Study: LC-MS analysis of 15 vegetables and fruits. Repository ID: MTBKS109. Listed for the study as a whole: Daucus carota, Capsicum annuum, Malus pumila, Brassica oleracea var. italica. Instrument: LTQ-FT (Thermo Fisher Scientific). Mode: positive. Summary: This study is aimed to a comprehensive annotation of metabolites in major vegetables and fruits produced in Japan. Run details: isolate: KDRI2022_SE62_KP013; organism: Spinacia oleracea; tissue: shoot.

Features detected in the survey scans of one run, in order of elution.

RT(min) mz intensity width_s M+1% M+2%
56.60 745.379 9.9e4 36 47 -
56.60 681.316 9.2e4 21 31 -
56.60 999.484 8.7e4 15 - -
56.60 458.335 6.7e4 15 - -
56.60 1013.497 5.4e4 15 - -
56.60 828.435 5.4e4 18 - -
56.60 867.442 5.0e4 18 - -
56.60 439.322 4.8e4 18 - -
56.60 849.430 4.7e4 15 - -
56.60 687.375 3.2e4 11 - -
56.60 894.396 2.9e4 22 - -
56.60 957.463 2.6e4 14 - -
56.60 411.325 1.8e4 12 - -
56.64 715.369 1.6e5 36 49 -
56.64 437.341 1.5e5 33 39 -
56.64 843.092 5.2e4 92 - -
56.64 649.392 5.0e4 31 - -
56.64 671.375 1.7e4 30 - -
56.64 747.860 1.5e4 22 - -
56.70 593.153 6.9e4 13 28 -
56.70 397.309 4.4e4 30 - -
56.70 523.105 2.7e4 142 - -
56.76 826.428 1.3e5 61 56 -
56.76 409.346 5.9e4 33 36 -
56.76 763.393 4.3e4 24 37 -
56.76 813.403 2.6e4 37 - -
56.76 629.227 1.9e4 19 - -
56.76 847.359 1.7e4 27 - -
56.82 895.434 1.6e5 31 50 13
56.82 496.378 1.9e4 34 - -
56.82 1129.499 1.9e4 15 - -
56.87 1009.401 5.6e4 30 42 -
56.87 912.405 4.1e4 37 - -
56.87 993.430 3.2e4 30 - -
56.87 525.716 2.4e4 33 - -
56.92 969.427 8.8e4 12 55 -
56.92 439.356 7.3e4 12 - -
56.92 526.217 2.6e4 19 - -
56.92 956.451 1.9e4 23 - -
56.97 807.385 1.4e5 22 46 -
56.97 593.112 5.4e4 16 - -
56.97 510.224 4.5e4 23 - -
56.97 691.307 3.4e4 19 - -
56.97 321.181 2.4e4 13 - -
56.97 675.260 1.5e4 26 - -
57.02 600.295 1.0e5 16 - -
57.02 471.346 5.0e4 26 - -
57.02 1305.575 4.8e4 89 - -
57.02 997.464 4.6e4 23 - -
57.02 979.456 4.2e4 32 63 -
57.02 1125.511 2.7e4 17 - -
57.02 453.335 2.0e4 32 - -
57.02 391.283 1.7e4 44 - -
57.07 1426.653 7.9e4 14 - -
57.07 812.412 6.1e4 40 - -
57.07 828.435 6.0e4 43 - -
57.07 631.277 4.1e4 19 - -
57.07 955.451 3.0e4 20 - -
57.14 999.482 1.9e5 32 54 18
57.14 467.176 1.5e5 16 22 -
57.14 599.217 1.4e5 16 27 -
57.14 321.118 1.0e5 16 - -
57.14 1131.521 8.5e4 16 63 -
57.14 1259.579 6.2e4 14 84 -
57.14 724.288 6.0e4 19 - -
57.14 957.469 5.9e4 32 - -
57.14 1128.533 4.7e4 32 - -
57.14 440.324 4.2e4 28 - -
57.14 581.207 3.8e4 17 - -
57.14 1148.548 3.5e4 32 - -
57.14 279.106 2.6e4 22 - -
57.14 393.316 2.1e4 47 - -
57.14 611.605 1.7e4 51 - -
57.14 678.299 1.6e4 25 - -
57.14 866.332 1.6e4 14 - -
57.20 1146.544 1.9e5 40 - -
57.20 458.334 1.7e5 40 19 -
57.20 1127.511 5.4e4 26 - -
57.20 750.204 5.2e4 36 - -
57.20 613.373 5.1e4 65 - -
57.20 431.155 3.7e4 16 - -
57.20 568.369 2.5e4 36 - -
57.20 413.342 2.0e4 28 - -
57.20 499.363 1.6e4 18 - -
57.25 868.438 7.0e4 36 - -
57.25 841.117 2.3e4 41 - -
57.25 829.435 2.2e4 45 - -
57.25 544.358 1.7e4 17 - -
57.34 747.086 5.5e4 21 - -
57.34 1357.745 4.5e4 15 - -
57.34 671.961 4.3e4 35 - -
57.34 189.076 3.3e4 33 - -
57.34 421.309 3.3e4 32 - -
57.34 819.452 3.2e4 23 - -
57.34 1345.575 2.9e4 21 - -
57.34 959.664 2.8e4 60 - -
57.34 610.564 2.7e4 71 - -
57.39 867.435 1.5e5 36 - -
57.39 981.470 1.2e5 32 50 -
57.39 837.463 1.2e5 36 48 -
57.39 995.483 1.0e5 26 59 -
57.39 485.326 8.9e4 40 33 -
57.39 933.265 8.8e4 18 40 -
57.39 1147.544 7.4e4 44 - -
57.39 629.228 7.0e4 18 - -
57.39 673.394 6.4e4 36 - -
57.39 567.367 5.9e4 36 - -
57.39 615.349 5.6e4 32 - -
57.39 685.252 5.4e4 15 - -
57.39 479.175 4.8e4 20 - -
57.39 1310.601 4.5e4 15 - -
57.39 1037.496 4.1e4 15 - -
57.39 962.238 4.0e4 33 - -
57.39 1241.579 3.6e4 29 93 -
57.39 789.407 3.1e4 33 - -
57.39 461.162 2.8e4 23 - -
57.39 846.064 2.2e4 66 - -
57.39 696.401 1.8e4 26 - -
57.39 627.391 1.6e4 21 - -
57.39 616.842 1.4e4 29 - -
57.44 1157.537 1.1e5 23 62 26
57.44 563.139 7.5e4 17 - -
57.44 1289.578 6.8e4 23 73 34
57.44 633.362 5.9e4 28 - -
57.44 411.325 5.6e4 36 43 -
57.44 317.123 4.9e4 36 - -
57.44 498.357 4.1e4 40 - -
57.44 538.218 3.4e4 25 - -
57.44 1242.548 2.7e4 18 - -
57.44 801.443 2.6e4 40 - -
57.44 299.112 1.9e4 18 - -
57.49 522.223 1.6e5 23 31 -
57.49 1307.084 3.1e4 17 - -
57.49 1335.078 2.9e4 15 - -
57.49 691.408 2.6e4 36 - -
57.49 839.165 1.9e4 33 - -
57.49 614.380 1.9e4 66 - -
57.54 1324.614 1.0e5 26 71 36
57.54 1306.583 6.4e4 40 - -
57.54 701.772 4.5e4 35 85 -
57.54 694.280 3.9e4 30 - -
57.62 455.351 1.2e5 20 30 -
57.62 659.274 1.2e5 23 40 -
57.62 781.438 9.9e4 17 - -
57.62 437.340 5.0e4 23 45 -
57.62 693.276 4.7e4 23 - -
57.62 473.362 3.8e4 17 - -
57.68 1076.562 1.1e5 12 - -
57.68 631.383 9.8e4 20 43 -
57.68 1143.524 9.0e4 46 57 -
57.68 839.370 7.2e4 20 - -
57.68 795.379 5.9e4 15 35 -
57.68 649.101 5.2e4 20 - -
57.68 487.341 4.5e4 43 - -
57.68 750.201 4.4e4 45 - -
57.68 979.457 3.4e4 43 - -
57.68 577.744 3.3e4 12 - -
57.68 805.327 3.2e4 23 77 -
57.68 675.271 2.1e4 47 - -
57.74 1277.579 6.7e4 20 - -
57.74 678.285 4.7e4 27 - -
57.74 783.419 3.9e4 12 - -
57.74 421.306 1.4e4 23 - -
57.82 1162.569 2.0e4 25 - -
57.82 969.414 1.9e4 29 - -
57.82 801.448 1.6e4 15 - -
57.82 696.392 1.6e4 15 - -
57.88 857.416 1.3e5 15 51 -
57.88 955.450 2.5e4 23 44 -
57.88 615.344 2.5e4 23 - -
57.88 851.441 1.5e4 20 - -
57.93 771.174 3.8e4 17 - -
57.93 1000.513 1.5e4 17 - -
57.96 627.765 3.8e4 17 73 -
57.96 635.749 2.1e4 10 - -
58.00 317.065 1.7e5 20 18 -
58.00 1287.564 2.9e4 40 - -
58.00 1323.610 2.6e4 14 - -
58.00 1288.585 1.5e4 37 - -
58.05 838.446 1.2e5 28 - -
58.05 334.295 7.9e4 15 19 -
58.05 577.118 4.7e4 17 - -
58.05 943.452 4.7e4 25 - -
58.05 781.393 4.6e4 20 50 -
58.05 1125.514 2.9e4 37 - -
58.05 432.189 2.3e4 22 - -
58.05 705.382 1.6e4 22 - -
58.05 980.454 1.4e4 49 - -
58.11 685.142 2.9e4 20 - -
58.16 874.443 3.6e4 11 - -
58.16 359.076 3.2e4 29 - -
58.16 415.321 1.8e4 14 - -
58.21 454.227 3.1e4 18 - -
58.21 877.355 2.6e4 15 - -
58.21 779.427 2.3e4 64 45 -
58.21 657.252 1.4e4 43 - -
58.29 1133.665 5.2e4 17 177 -
58.29 423.325 4.5e4 27 34 -
58.29 1002.452 1.9e4 51 - -
58.35 823.375 1.9e5 82 - -
58.35 728.367 4.4e4 30 - -
58.35 1156.838 4.0e4 20 - -
58.35 777.370 2.6e4 34 - -
58.35 675.255 1.5e4 33 - -
58.35 1159.495 1.4e4 33 - -
58.41 839.370 1.8e5 201 - -
58.41 891.326 1.8e4 30 - -
58.41 1023.355 1.6e4 20 - -
58.41 794.363 1.6e4 52 - -
58.45 894.397 4.4e4 23 40 -
58.45 1007.389 3.9e4 25 50 -
58.45 1027.448 1.6e4 21 - -
58.45 1004.475 1.4e4 34 - -
58.50 825.392 1.2e5 38 35 12
58.50 969.433 1.1e5 25 52 -
58.50 687.373 4.1e4 29 38 -
58.50 749.373 3.1e4 29 50 -
58.50 866.424 2.6e4 16 - -
58.50 407.331 2.1e4 25 - -
58.50 1064.374 1.9e4 17 - -
58.50 524.704 1.8e4 25 - -
58.50 665.303 1.8e4 28 - -
58.55 453.336 1.8e5 25 31 -
58.55 709.310 1.0e5 19 42 -
58.55 789.369 8.9e4 29 47 -
58.55 745.273 6.8e4 22 39 -
58.55 504.213 6.7e4 20 39 -
58.55 565.154 4.7e4 19 - -
58.55 629.263 3.9e4 22 - -
58.55 761.371 3.7e4 25 - -
58.55 731.358 3.5e4 33 - -
58.55 425.341 2.4e4 22 - -
58.55 772.389 2.1e4 20 - -
58.55 435.326 1.9e4 25 - -
58.62 912.403 9.4e4 22 45 -
58.62 1408.596 9.0e4 19 57 -
58.68 563.104 6.0e4 18 - -
58.68 1054.429 4.9e4 16 - -
58.68 510.224 3.8e4 18 - -
58.77 524.262 1.7e5 18 - -
58.77 439.357 6.8e4 21 - -
58.77 861.264 5.3e4 18 - -
58.77 492.212 4.3e4 21 - -
58.77 729.283 3.0e4 32 - -
58.77 1013.522 2.2e4 26 - -
58.85 747.289 1.8e5 21 41 -
58.85 763.354 1.6e5 21 39 -
58.85 624.215 4.7e4 25 - -
58.85 984.929 2.7e4 20 - -
58.85 815.357 1.9e4 21 - -
58.92 614.738 5.4e4 32 - -
58.92 729.166 5.2e4 16 41 -
58.92 964.824 3.0e4 25 - -
58.92 669.037 2.1e4 25 - -
58.92 661.077 2.0e4 38 - -
58.98 611.250 1.7e5 20 - -
58.98 659.274 1.1e5 25 - -
58.98 660.278 1.0e5 20 - -
58.98 693.276 1.0e5 20 - -
58.98 1322.578 9.4e4 16 - -
58.98 359.161 2.8e4 20 - -
58.98 341.149 2.5e4 16 - -
59.04 1305.571 5.8e4 31 89 -
59.04 824.377 4.7e4 66 - -
59.04 1324.591 3.8e4 20 - -
59.04 522.223 3.6e4 48 - -
59.04 745.374 2.2e4 57 - -
59.04 847.056 1.5e4 33 - -
59.11 1027.436 2.4e4 20 - -
59.18 1162.189 6.7e4 24 - -
59.18 1173.493 4.1e4 43 73 -
59.18 716.206 3.3e4 31 - -
59.25 685.285 1.4e5 27 37 -
59.25 663.126 5.9e4 23 - -
59.25 1162.859 5.4e4 19 - -
59.25 687.258 4.3e4 15 - -
59.25 371.642 4.0e4 19 - -
59.25 359.115 3.8e4 23 - -
59.25 1120.609 3.6e4 43 - -
59.25 687.373 2.5e4 49 - -
59.25 817.375 2.4e4 19 - -
59.25 611.952 1.6e4 76 - -
59.33 1145.540 1.3e5 23 - -
59.33 673.219 1.3e5 47 - -
59.33 690.261 1.1e5 19 61 -
59.33 694.344 1.1e5 23 - -
59.33 675.747 1.0e5 42 - -
59.33 708.358 1.0e5 24 - -
59.33 677.018 1.0e5 57 - -
59.33 750.203 9.0e4 42 - -
59.33 717.221 8.4e4 31 - -
59.33 663.508 7.4e4 31 - -
59.33 747.086 7.3e4 52 - -
59.33 843.093 7.1e4 42 - -
59.33 682.275 6.7e4 27 91 -
59.33 612.643 6.6e4 57 - -
59.33 671.963 6.5e4 47 - -
59.33 474.202 6.4e4 15 - -
59.33 962.239 6.4e4 38 - -
59.33 615.790 5.2e4 34 - -
59.33 627.280 3.9e4 52 - -
59.33 663.550 3.9e4 23 - -
59.33 670.711 3.8e4 40 - -
59.33 837.465 3.6e4 24 - -
59.33 132.664 3.4e4 19 - -
59.33 846.056 3.3e4 27 - -
59.33 610.562 3.3e4 57 - -
59.33 663.024 3.2e4 23 - -
59.33 751.768 2.5e4 70 - -
59.33 663.594 2.3e4 23 - -
59.38 455.352 1.8e5 41 34 -
59.38 437.341 1.5e5 41 31 -
59.38 827.411 6.9e4 32 50 -
59.38 793.363 4.2e4 120 52 -
59.38 496.378 3.8e4 28 - -
59.38 972.459 3.2e4 27 - -
59.38 1009.401 2.1e4 32 - -
59.43 791.386 1.6e5 41 47 -
59.43 988.477 1.3e5 41 60 32
59.43 649.395 1.2e5 19 33 -
59.43 715.369 1.1e5 41 46 -
59.43 473.362 3.2e4 23 - -
59.49 409.347 3.1e4 28 - -
59.56 974.543 1.4e5 17 - -
59.56 501.145 1.1e5 17 - -
59.56 955.438 5.2e4 17 55 -
59.64 213.148 8.7e4 21 - -
59.64 711.375 7.4e4 18 - -
59.64 351.214 4.4e4 18 - -
59.64 1143.523 3.9e4 61 69 -
59.64 841.378 3.1e4 100 - -
59.64 195.138 2.8e4 18 - -
59.64 1126.513 1.8e4 21 - -
59.64 997.463 1.7e4 21 - -
59.71 566.309 1.3e5 21 - -
59.71 549.123 7.1e4 18 - -
59.71 709.313 2.5e4 18 - -
59.71 536.113 2.2e4 80 - -
59.71 894.399 2.2e4 24 - -
59.71 505.100 1.4e4 91 - -
59.79 524.262 1.9e5 16 26 -
59.79 885.449 3.5e4 19 - -
59.86 977.469 2.2e4 15 - -
59.91 1294.610 1.7e5 24 70 31
59.91 335.133 1.4e5 24 16 -
59.91 867.437 9.6e4 24 46 -
59.91 849.428 9.6e4 15 55 -
59.91 467.176 9.3e4 20 - -
59.91 837.457 8.8e4 32 46 -
59.91 825.430 8.0e4 15 65 -
59.91 995.490 4.9e4 15 45 38
59.91 485.326 4.7e4 24 39 -
59.91 828.436 4.6e4 15 - -
59.91 1278.089 4.5e4 15 - -
59.91 981.469 4.4e4 20 - -
59.91 658.266 4.1e4 32 65 -
59.91 745.271 4.0e4 24 50 -
59.91 520.207 3.5e4 19 41 -
59.91 1259.576 3.3e4 15 - -
59.91 773.228 3.2e4 20 - -
59.91 411.326 2.9e4 20 - -
59.91 996.485 2.5e4 28 74 -
59.91 615.348 2.4e4 20 - -
59.91 957.467 2.4e4 19 - -
59.91 1297.586 2.3e4 15 - -
59.91 1305.552 2.2e4 15 - -
59.91 317.123 2.2e4 19 - -
59.91 522.096 2.2e4 112 - -
59.91 959.674 2.0e4 39 - -
59.91 198.185 1.9e4 991 - -
59.91 321.118 1.6e4 11 - -
59.91 611.250 1.5e4 15 - -
59.96 999.481 6.0e4 24 58 -
59.96 1128.530 4.6e4 19 - -
59.96 678.778 4.5e4 19 - -
59.96 686.765 3.4e4 11 70 -
59.96 673.396 3.4e4 15 - -
59.96 865.330 3.0e4 19 - -
59.96 389.171 2.8e4 19 - -
59.96 357.145 2.5e4 19 - -
59.96 801.445 2.2e4 28 - -
59.96 1331.477 1.7e4 23 - -
59.96 421.310 1.6e4 15 - -
60.00 843.182 4.0e4 21 - -
60.00 835.338 2.3e4 15 - -
60.11 613.303 1.3e5 23 38 -
60.11 649.288 5.4e4 18 - -
60.11 604.369 5.1e4 15 - -
60.11 1160.541 2.3e4 39 - -
60.11 794.366 1.8e4 35 48 -
60.18 659.271 1.4e5 35 38 -
60.18 805.328 5.8e4 27 54 -
60.18 703.285 1.8e4 29 - -
60.18 877.348 1.4e4 49 - -
60.25 693.315 1.3e5 20 39 -
60.25 891.327 2.7e4 25 - -
60.25 971.446 1.8e4 62 - -
60.35 639.352 6.6e4 21 - -
60.35 621.343 4.9e4 21 - -
60.35 895.348 3.2e4 21 - -
